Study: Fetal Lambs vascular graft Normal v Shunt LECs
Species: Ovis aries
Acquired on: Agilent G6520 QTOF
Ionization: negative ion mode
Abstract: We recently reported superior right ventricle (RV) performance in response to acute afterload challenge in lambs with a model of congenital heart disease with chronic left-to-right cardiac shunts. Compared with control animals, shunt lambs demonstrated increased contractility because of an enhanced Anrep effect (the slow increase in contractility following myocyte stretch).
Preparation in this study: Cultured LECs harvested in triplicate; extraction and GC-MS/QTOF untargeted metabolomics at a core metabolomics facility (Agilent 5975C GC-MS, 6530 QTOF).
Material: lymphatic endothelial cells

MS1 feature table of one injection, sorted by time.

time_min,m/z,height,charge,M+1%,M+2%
12.60,501.950,2.8e3,-,-,-
12.60,519.994,2.7e3,-,-,-
12.60,381.970,2.4e3,-,-,-
12.60,559.991,2.1e3,-,-,-
12.60,583.951,2.0e3,-,-,-
12.60,413.043,1.6e3,-,-,-
12.60,961.841,1.5e3,-,-,-
12.60,522.008,1.5e3,-,-,-
12.60,641.998,1.4e3,-,-,-
12.62,332.033,5.6e3,-,-,-
12.62,395.986,4.8e3,-,-,-
12.62,341.979,4.2e3,-,-,-
12.62,276.007,3.5e3,-,-,-
12.62,656.027,3.1e3,-,-,-
12.62,475.465,3.1e3,2,41,-
12.62,567.921,2.8e3,-,-,-
12.62,477.988,2.8e3,-,-,-
12.62,558.903,2.7e3,-,-,-
12.62,423.981,2.5e3,-,-,-
12.62,358.010,2.5e3,-,-,-
12.62,553.908,2.1e3,-,-,-
12.62,400.027,2.0e3,-,-,-
12.62,590.973,2.0e3,-,-,-
12.62,707.394,2.0e3,-,-,-
12.62,463.973,2.0e3,-,-,-
12.62,517.987,1.9e3,-,-,-
12.62,442.478,1.7e3,-,-,-
12.62,592.894,1.6e3,-,-,-
12.62,624.967,1.6e3,-,-,-
12.62,792.442,1.6e3,-,-,-
12.62,919.322,1.5e3,-,-,-
12.64,782.903,5.2e3,1,23,-
12.64,761.989,5.0e3,-,-,-
12.64,696.017,3.6e3,-,-,-
12.64,550.061,3.5e3,-,-,-
12.64,495.460,3.2e3,-,-,-
12.64,888.868,3.1e3,1,37,-
12.64,414.035,3.0e3,-,-,-
12.64,601.425,2.9e3,-,-,-
12.64,801.981,2.9e3,-,-,-
12.64,228.049,2.9e3,-,-,-
12.64,505.982,2.9e3,-,-,-
12.64,543.957,2.8e3,-,-,-
12.64,654.404,2.7e3,-,-,-
12.64,729.920,2.5e3,-,-,-
12.64,528.077,2.3e3,-,-,-
12.64,590.050,2.2e3,-,-,-
12.64,740.376,2.2e3,-,-,-
12.64,707.386,2.2e3,-,-,-
12.64,643.956,2.1e3,-,-,-
12.64,793.359,2.1e3,-,-,-
12.64,749.920,2.0e3,-,-,-
12.64,358.007,1.9e3,-,-,-
12.64,235.007,1.8e3,-,-,-
12.64,537.988,1.8e3,-,-,-
12.64,908.873,1.8e3,-,-,-
12.64,696.954,1.8e3,-,-,-
12.64,822.893,1.7e3,-,-,-
12.64,102.056,1.6e3,-,-,-
12.64,772.444,1.6e3,-,-,-
12.64,686.476,1.5e3,-,-,-
12.64,519.914,1.4e3,-,-,-
12.64,536.031,1.4e3,-,-,-
12.64,984.374,1.4e3,-,-,-
12.65,437.996,4.6e3,1,21,-
12.65,372.025,4.6e3,-,-,-
12.65,716.929,3.9e3,-,-,-
12.65,528.447,3.7e3,2,44,-
12.65,548.443,3.5e3,-,-,-
12.65,452.935,3.5e3,-,-,-
12.65,581.429,2.8e3,2,44,-
12.65,454.028,2.7e3,-,-,-
12.65,867.956,2.7e3,-,-,-
12.65,634.413,2.6e3,-,-,-
12.65,623.955,2.6e3,-,-,-
12.65,687.395,2.6e3,-,-,-
12.65,487.934,2.4e3,-,-,-
12.65,447.944,2.4e3,-,-,-
12.65,994.831,2.3e3,-,-,-
12.65,802.905,2.0e3,-,-,-
12.65,586.996,1.8e3,-,-,-
12.65,835.881,1.8e3,-,-,-
12.65,399.953,1.7e3,-,-,-
12.65,813.351,1.7e3,-,-,-
12.65,908.855,1.6e3,-,-,-
12.65,855.881,1.6e3,-,-,-
12.65,677.936,1.5e3,-,-,-
12.65,587.994,1.4e3,-,-,-
12.65,441.042,1.4e3,-,-,-
12.67,432.937,3.3e3,-,-,-
12.67,285.997,2.1e3,-,-,-
12.67,760.375,1.8e3,-,-,-
12.67,307.981,1.4e3,-,-,-
12.69,631.877,3.7e3,-,-,-
12.69,505.916,3.2e3,-,-,-
12.69,644.866,2.3e3,-,-,-
12.69,329.089,1.5e3,-,-,-
12.70,664.865,2.2e3,-,-,-
12.70,518.994,1.8e3,-,-,-
12.70,750.828,1.6e3,-,-,-
